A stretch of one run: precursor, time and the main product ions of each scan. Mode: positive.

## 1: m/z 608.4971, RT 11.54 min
123.044,41 | 132.992,36 | 135.003,100 | 158.964,80 | 170.093,25 | 193.089,36 | 197.090,34 | 200.913,25 | 200.948,59 | 202.991,25 | 226.959,51 | 239.096,27 | 255.231,26 | 265.131,29 | 266.107,28 | 270.983,97 | 283.265,36 | 285.131,25 | 295.155,32 | 325.207,27 | 351.169,29 | 367.182,28 | 380.910,25 | 405.282,39 | 423.193,32 | 471.297,29 | 474.940,27 | 519.290,25 | 605.454,70 | 606.402,25 | 606.464,75

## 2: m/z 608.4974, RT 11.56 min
135.010,3 | 177.022,3 | 180.068,3 | 195.095,3 | 197.979,3 | 200.951,10 | 226.953,4 | 252.910,3 | 270.974,8 | 271.980,3 | 303.245,4 | 306.277,5 | 307.283,4 | 316.150,3 | 325.210,4 | 328.261,9 | 329.278,3 | 336.192,4 | 349.207,3 | 361.219,3 | 399.238,3 | 406.950,3 | 495.281,3 | 535.281,3 | 605.444,7 | 606.502,3 | 608.496,100

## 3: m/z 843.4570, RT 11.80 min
90.982,11 | 125.030,3 | 138.063,2 | 158.966,54 | 159.968,5 | 161.025,2 | 162.051,4 | 169.084,2 | 195.102,3 | 213.109,3 | 226.951,100 | 227.954,6 | 228.956,5 | 239.092,2 | 294.939,2 | 329.186,3 | 349.269,2 | 362.925,2 | 369.013,3 | 396.900,3 | 455.227,3 | 474.395,2 | 502.456,2 | 603.480,2 | 607.363,2 | 639.480,5 | 640.502,7 | 710.513,2 | 739.716,2

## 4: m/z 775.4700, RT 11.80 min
191.116,3 | 200.958,4 | 226.949,8 | 237.101,4 | 298.013,3 | 298.959,3 | 301.160,3 | 327.171,3 | 331.197,4 | 351.142,3 | 351.218,3 | 359.251,7 | 369.008,3 | 386.235,3 | 445.261,4 | 447.273,3 | 617.544,3 | 639.330,3 | 639.369,4 | 639.488,100 | 640.496,43 | 641.506,11 | 771.644,3 | 772.344,3 | 773.567,4

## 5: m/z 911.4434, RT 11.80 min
123.043,5 | 158.966,11 | 226.951,100 | 227.959,5 | 294.938,15 | 639.489,4

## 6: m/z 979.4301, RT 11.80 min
90.983,2 | 148.002,3 | 158.966,14 | 191.126,2 | 205.136,3 | 226.951,100 | 227.949,2 | 294.936,2 | 299.078,2 | 353.148,2 | 362.924,14 | 476.418,2 | 503.191,3 | 650.188,2 | 908.786,3

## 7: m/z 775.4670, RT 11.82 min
90.981,4 | 115.082,4 | 158.962,5 | 159.036,3 | 162.003,3 | 162.995,3 | 177.016,2 | 193.087,2 | 194.089,2 | 226.951,3 | 273.158,3 | 277.137,2 | 295.116,2 | 303.212,4 | 311.143,2 | 319.167,3 | 320.214,3 | 337.201,3 | 337.263,3 | 351.159,3 | 357.171,3 | 359.253,6 | 360.259,2 | 373.154,2 | 413.213,3 | 458.819,3 | 475.279,2 | 639.304,2 | 639.420,5 | 639.492,100 | 640.501,46 | 641.515,17 | 642.520,3 | 669.615,2 | 733.355,2

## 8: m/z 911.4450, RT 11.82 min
158.967,13 | 226.951,100 | 227.955,4 | 294.938,16 | 639.493,8 | 640.510,3

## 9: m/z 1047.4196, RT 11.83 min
158.966,4 | 223.118,4 | 226.950,100 | 294.938,19 | 297.141,5 | 298.029,5 | 362.926,52 | 379.143,5 | 383.176,4 | 385.158,5 | 430.909,46 | 432.910,7 | 453.211,4 | 615.521,4 | 640.489,4 | 689.462,4 | 960.220,4

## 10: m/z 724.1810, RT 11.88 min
117.094,11 | 157.109,6 | 206.139,9 | 215.161,8 | 219.037,6 | 226.949,7 | 227.132,6 | 233.170,7 | 235.116,6 | 239.131,7 | 255.967,6 | 295.148,9 | 312.040,7 | 331.190,9 | 352.221,6 | 367.166,12 | 380.719,7 | 385.100,8 | 389.196,8 | 389.250,7 | 396.185,6 | 417.209,9 | 425.198,7 | 453.055,8 | 453.280,6 | 455.293,7 | 467.315,12 | 496.230,7 | 505.329,8 | 521.043,7 | 653.556,7 | 655.531,14 | 685.351,8 | 685.426,100 | 686.441,29 | 721.574,11

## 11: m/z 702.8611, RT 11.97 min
90.980,6 | 103.015,5 | 123.045,5 | 132.104,5 | 152.160,6 | 158.964,17 | 186.997,5 | 199.067,7 | 200.089,5 | 213.106,6 | 223.138,7 | 226.951,100 | 270.978,8 | 298.975,7 | 305.096,7 | 307.117,7 | 329.095,7 | 330.993,7 | 353.153,6 | 362.924,16 | 375.227,6 | 411.258,7 | 425.187,6 | 430.917,10 | 495.226,6 | 497.349,6 | 525.284,5 | 534.351,5 | 611.372,5 | 634.411,5

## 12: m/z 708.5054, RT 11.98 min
123.119,7 | 135.004,10 | 144.998,6 | 161.018,7 | 175.130,5 | 177.096,11 | 191.028,6 | 209.013,5 | 226.953,11 | 227.133,5 | 240.065,5 | 273.183,6 | 293.160,6 | 325.018,6 | 356.065,5 | 366.898,6 | 439.204,6 | 491.282,6 | 495.258,68 | 496.258,14 | 497.275,12 | 505.239,6 | 527.985,7 | 551.320,78 | 552.326,51 | 553.339,5 | 607.384,100 | 608.387,32 | 609.392,9 | 639.495,44 | 640.510,12 | 641.498,5 | 663.448,73 | 664.452,40 | 665.460,18 | 708.513,7

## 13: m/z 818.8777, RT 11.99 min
89.062,7 | 115.078,7 | 157.123,9 | 158.962,8 | 172.111,6 | 175.137,6 | 226.941,7 | 227.954,6 | 270.970,8 | 271.034,5 | 277.135,6 | 296.991,5 | 297.129,5 | 311.154,6 | 331.116,7 | 337.188,6 | 341.002,5 | 353.012,6 | 362.933,7 | 409.002,5 | 438.285,7 | 442.234,5 | 460.999,7 | 485.269,6 | 485.454,5 | 489.303,6 | 522.273,5 | 611.936,7 | 635.976,5 | 685.429,100 | 686.305,7 | 686.440,34 | 687.447,12

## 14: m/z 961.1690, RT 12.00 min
226.953,69 | 228.947,7 | 229.004,6 | 270.984,5 | 293.172,12 | 294.939,28 | 295.112,11 | 295.149,100 | 296.149,20 | 297.133,12 | 297.162,20 | 298.956,7 | 299.108,8 | 299.141,8 | 299.195,5 | 300.179,5 | 301.102,5 | 325.176,5 | 327.170,5 | 343.073,5 | 369.277,7 | 409.190,6 | 415.379,5 | 424.149,5 | 430.913,8 | 465.239,5 | 685.441,13

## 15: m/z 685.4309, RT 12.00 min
685.429,100

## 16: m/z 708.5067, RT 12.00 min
87.052,3 | 144.079,5 | 176.042,3 | 215.063,3 | 226.955,3 | 269.245,3 | 295.110,3 | 295.155,4 | 300.984,3 | 351.166,3 | 377.238,3 | 439.199,7 | 440.206,7 | 495.263,66 | 496.266,23 | 497.261,6 | 502.150,3 | 519.392,3 | 551.201,5 | 551.254,4 | 551.322,100 | 552.325,34 | 553.329,4 | 606.745,4 | 607.386,79 | 608.387,32 | 609.394,15 | 639.490,10 | 640.498,11 | 641.512,3 | 663.445,62 | 663.534,3 | 664.451,23 | 665.453,5 | 706.577,3 | 708.514,5

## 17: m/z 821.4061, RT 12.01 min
148.985,4 | 162.099,4 | 172.102,4 | 180.078,5 | 226.951,8 | 239.087,4 | 242.985,4 | 294.929,4 | 313.018,4 | 342.047,5 | 359.218,5 | 382.078,4 | 407.168,4 | 461.288,4 | 502.872,4 | 525.256,4 | 581.087,4 | 685.369,18 | 685.436,100 | 686.434,69 | 687.432,11 | 704.459,6

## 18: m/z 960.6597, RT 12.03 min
117.098,9 | 195.110,6 | 226.951,47 | 293.134,5 | 294.941,42 | 295.149,100 | 296.151,25 | 297.127,10 | 297.155,9 | 298.086,7 | 299.142,13 | 302.199,6 | 351.138,6 | 362.923,6 | 385.238,4 | 402.920,4 | 404.953,5 | 485.200,5 | 498.903,6 | 573.029,5 | 601.053,4 | 621.426,5 | 685.376,4 | 685.425,4 | 686.437,5 | 958.776,5

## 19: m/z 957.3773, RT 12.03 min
90.980,8 | 99.084,6 | 135.009,9 | 158.967,8 | 160.038,4 | 163.135,5 | 177.089,5 | 179.099,5 | 195.096,9 | 226.951,100 | 239.957,5 | 291.136,7 | 293.111,10 | 293.140,30 | 294.136,5 | 294.934,15 | 295.116,14 | 295.150,75 | 296.155,8 | 297.015,5 | 297.131,10 | 327.051,6 | 365.148,5 | 422.237,5 | 545.366,5 | 560.022,4 | 561.840,4 | 685.428,23 | 686.441,8 | 892.701,4 | 912.403,5

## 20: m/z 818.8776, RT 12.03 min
103.082,6 | 143.098,5 | 150.066,5 | 153.144,7 | 158.153,8 | 169.008,6 | 191.032,6 | 191.130,6 | 200.950,5 | 203.004,7 | 211.110,9 | 226.954,8 | 231.131,6 | 233.134,6 | 235.144,6 | 336.922,6 | 394.208,6 | 406.017,5 | 406.960,16 | 478.142,7 | 479.153,6 | 505.327,9 | 505.898,6 | 546.286,7 | 546.364,6 | 618.404,6 | 618.555,6 | 683.195,6 | 685.312,6 | 685.367,8 | 685.437,100 | 686.436,29 | 687.445,6 | 815.481,7

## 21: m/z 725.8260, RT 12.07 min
685.432,100 | 686.437,39 | 687.441,10

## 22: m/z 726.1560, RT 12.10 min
685.427,100 | 686.431,38 | 687.435,11

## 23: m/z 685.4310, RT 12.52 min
121.065,3 | 123.044,6 | 134.970,2 | 135.078,4 | 153.051,3 | 173.015,3 | 176.071,4 | 180.076,3 | 181.081,3 | 191.016,4 | 202.988,3 | 223.094,5 | 226.948,4 | 227.124,3 | 237.105,5 | 239.026,3 | 251.126,4 | 261.036,3 | 267.117,3 | 277.145,3 | 283.259,3 | 285.063,3 | 293.124,3 | 296.113,3 | 298.963,3 | 346.075,3 | 375.235,3 | 381.114,3 | 413.196,3 | 481.232,4 | 483.158,3 | 483.240,3 | 609.398,4 | 620.468,3 | 683.590,3 | 685.431,100

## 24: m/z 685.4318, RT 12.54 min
123.049,3 | 175.032,3 | 176.068,6 | 195.099,3 | 226.953,6 | 267.114,3 | 268.978,3 | 270.973,3 | 275.059,3 | 281.126,3 | 299.049,3 | 303.149,4 | 345.229,3 | 353.157,3 | 365.145,3 | 369.182,3 | 418.086,4 | 423.225,3 | 617.481,3 | 683.613,3 | 685.435,100

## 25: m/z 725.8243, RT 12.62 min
103.080,5 | 105.097,5 | 135.005,6 | 172.105,6 | 179.114,6 | 187.037,8 | 197.112,9 | 221.126,6 | 226.946,12 | 240.873,6 | 249.168,6 | 281.165,5 | 323.147,7 | 353.214,6 | 376.201,7 | 383.175,6 | 383.206,7 | 384.301,6 | 397.216,5 | 409.264,6 | 421.327,5 | 425.181,6 | 451.961,6 | 556.281,5 | 657.262,5 | 679.445,6 | 685.434,100 | 686.447,29 | 687.441,14

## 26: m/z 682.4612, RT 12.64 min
101.071,61 | 103.077,58 | 163.076,58 | 209.093,61 | 235.091,69 | 270.984,86 | 287.152,78 | 291.142,71 | 295.126,82 | 299.021,56 | 323.164,57 | 349.196,56 | 366.183,63 | 401.229,58 | 409.015,72 | 438.278,63 | 551.333,86 | 615.288,60 | 679.573,100 | 680.437,89

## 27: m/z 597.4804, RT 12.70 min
151.073,6 | 158.962,10 | 163.073,6 | 191.026,4 | 198.086,5 | 226.950,7 | 237.107,13 | 249.108,4 | 253.135,11 | 256.904,5 | 261.038,4 | 279.157,7 | 283.266,4 | 291.085,4 | 295.105,7 | 295.158,12 | 303.196,5 | 327.039,6 | 341.148,5 | 346.067,4 | 365.114,4 | 365.174,5 | 398.197,5 | 398.867,5 | 409.201,5 | 467.255,5 | 490.349,4 | 597.482,100

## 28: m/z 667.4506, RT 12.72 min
117.089,4 | 176.060,4 | 177.092,5 | 195.097,4 | 205.047,4 | 209.078,6 | 226.951,16 | 237.110,8 | 245.078,4 | 251.125,10 | 255.155,6 | 267.120,5 | 295.152,5 | 307.148,11 | 309.125,5 | 311.281,5 | 323.150,8 | 325.126,6 | 338.153,4 | 341.174,4 | 352.152,4 | 362.935,7 | 389.247,5 | 393.133,4 | 395.193,8 | 437.209,4 | 447.302,4 | 448.244,5 | 492.269,4 | 496.797,6 | 534.419,4 | 562.871,5 | 597.481,100 | 598.481,23 | 599.480,9 | 667.452,5

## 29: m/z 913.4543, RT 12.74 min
135.005,13 | 158.965,11 | 159.149,4 | 174.938,4 | 187.129,4 | 215.121,4 | 226.952,100 | 247.172,4 | 264.133,4 | 270.974,6 | 294.939,18 | 295.111,4 | 338.131,4 | 339.174,5 | 341.166,3 | 439.182,5 | 579.332,5

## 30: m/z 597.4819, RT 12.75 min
90.979,1 | 123.038,1 | 131.015,1 | 134.992,1 | 140.072,1 | 156.992,1 | 158.966,2 | 163.080,1 | 181.084,3 | 211.095,1 | 223.089,1 | 237.116,2 | 265.102,1 | 275.061,1 | 275.130,1 | 291.146,1 | 307.161,2 | 309.170,1 | 311.297,1 | 319.145,1 | 335.169,2 | 352.104,1 | 369.181,1 | 411.240,1 | 453.210,2 | 528.472,1 | 595.385,2 | 597.483,100

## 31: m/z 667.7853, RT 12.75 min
123.051,6 | 157.101,6 | 177.116,7 | 197.127,7 | 215.153,7 | 226.949,14 | 237.113,6 | 251.084,7 | 267.153,6 | 291.150,6 | 311.140,6 | 323.154,7 | 367.170,11 | 393.151,6 | 423.253,6 | 425.217,6 | 427.215,8 | 481.285,8 | 528.778,6 | 597.485,100 | 598.426,7 | 598.490,63 | 599.488,17 | 667.775,6

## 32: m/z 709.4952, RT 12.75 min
90.981,10 | 127.083,6 | 175.033,7 | 177.097,5 | 203.053,5 | 207.084,6 | 209.123,6 | 291.157,7 | 349.233,5 | 361.261,5 | 367.031,5 | 367.169,7 | 386.175,6 | 400.027,6 | 416.221,5 | 435.255,5 | 553.398,5 | 607.350,5 | 607.388,10 | 616.371,5 | 641.507,100 | 642.507,63 | 643.525,11 | 644.526,6 | 655.635,6 | 707.487,5

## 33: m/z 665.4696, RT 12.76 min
209.080,4 | 216.147,6 | 226.951,4 | 229.072,4 | 293.128,4 | 307.147,6 | 332.198,4 | 333.197,4 | 365.245,4 | 393.213,4 | 407.226,4 | 410.225,4 | 429.728,4 | 447.288,5 | 451.220,4 | 459.330,4 | 594.442,4 | 597.377,4 | 597.489,100 | 598.486,37 | 599.492,13 | 600.500,4

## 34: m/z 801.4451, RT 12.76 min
90.981,14 | 123.045,7 | 157.106,6 | 158.966,88 | 163.084,6 | 164.080,7 | 184.991,6 | 219.100,5 | 226.953,100 | 229.069,5 | 230.070,6 | 239.081,5 | 294.310,5 | 294.940,5 | 301.125,5 | 322.206,5 | 351.176,8 | 353.052,5 | 429.271,6 | 528.374,5 | 573.411,5 | 595.137,5 | 597.482,6 | 639.356,6

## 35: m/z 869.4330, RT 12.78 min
90.983,4 | 104.996,3 | 132.993,3 | 158.965,11 | 163.036,3 | 164.006,3 | 199.089,3 | 226.904,3 | 226.952,100 | 227.031,3 | 227.955,4 | 228.955,3 | 230.980,5 | 253.151,3 | 264.133,4 | 291.113,3 | 291.159,2 | 293.147,2 | 294.935,3 | 295.155,4 | 298.018,2 | 348.093,3 | 415.186,3 | 531.061,3 | 565.375,3 | 582.314,3 | 597.486,13 | 598.489,8

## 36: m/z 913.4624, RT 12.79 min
90.978,5 | 101.064,4 | 135.005,5 | 147.109,5 | 158.964,18 | 162.042,5 | 226.952,100 | 237.115,6 | 247.066,4 | 270.974,15 | 294.899,4 | 294.939,13 | 297.215,5 | 298.974,7 | 323.161,4 | 335.163,4 | 336.143,5 | 337.168,5 | 339.178,10 | 390.200,4 | 597.501,6 | 598.512,4 | 641.514,7

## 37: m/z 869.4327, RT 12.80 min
132.104,4 | 158.966,21 | 164.118,5 | 226.953,100 | 227.964,4 | 243.108,3 | 297.134,3 | 325.137,3 | 409.274,4 | 479.300,4 | 483.244,4 | 509.231,4 | 565.380,4 | 576.360,3 | 597.484,21 | 598.499,5 | 754.440,3 | 843.278,4

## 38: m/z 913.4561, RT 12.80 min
130.970,4 | 135.009,4 | 158.964,7 | 159.136,5 | 185.048,5 | 188.084,5 | 191.127,4 | 226.952,100 | 227.949,4 | 251.129,5 | 266.108,5 | 268.963,5 | 270.975,13 | 294.939,13 | 337.165,6 | 341.004,5 | 454.289,4 | 514.117,4 | 522.406,4 | 592.381,5

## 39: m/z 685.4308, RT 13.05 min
109.112,6 | 134.998,5 | 137.074,5 | 144.988,6 | 158.944,6 | 158.963,8 | 180.124,6 | 237.107,7 | 269.142,5 | 324.145,5 | 343.011,9 | 347.710,5 | 356.144,5 | 432.345,5 | 441.207,5 | 568.936,5 | 685.433,100

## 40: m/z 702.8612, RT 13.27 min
90.981,4 | 158.967,17 | 200.951,3 | 226.953,100 | 227.955,2 | 294.938,6 | 362.928,13 | 430.914,8

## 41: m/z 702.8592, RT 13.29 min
90.982,3 | 158.967,15 | 200.954,2 | 226.952,100 | 227.958,4 | 294.941,6 | 362.928,19 | 363.929,3 | 430.914,6

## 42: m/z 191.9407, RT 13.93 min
72.944,8 | 84.943,12 | 84.964,22 | 90.953,13 | 93.076,12 | 100.977,11 | 102.953,10 | 107.055,26 | 113.969,8 | 116.968,32 | 118.970,8 | 132.913,23 | 132.964,20 | 134.949,10 | 134.979,31 | 135.008,8 | 135.047,26 | 144.961,14 | 146.982,10 | 149.988,9 | 150.918,8 | 150.990,11 | 152.987,23 | 154.965,9 | 155.979,11 | 162.975,9 | 164.989,35 | 168.931,46 | 170.971,12 | 176.900,8 | 178.919,8 | 186.938,100 | 187.944,9 | 188.921,11 | 188.977,20 | 189.982,7

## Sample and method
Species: Mus musculus
Acquired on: maXis 4G
Sample: material: feces; time: time point 2; treatment: phenylalanocholic, leucocholic and tyrosocholic acid gavage; extract: methanol-water (7:3)
Dataset: Bile acids gavage experiment
Tags: bile acids, mice
Accession: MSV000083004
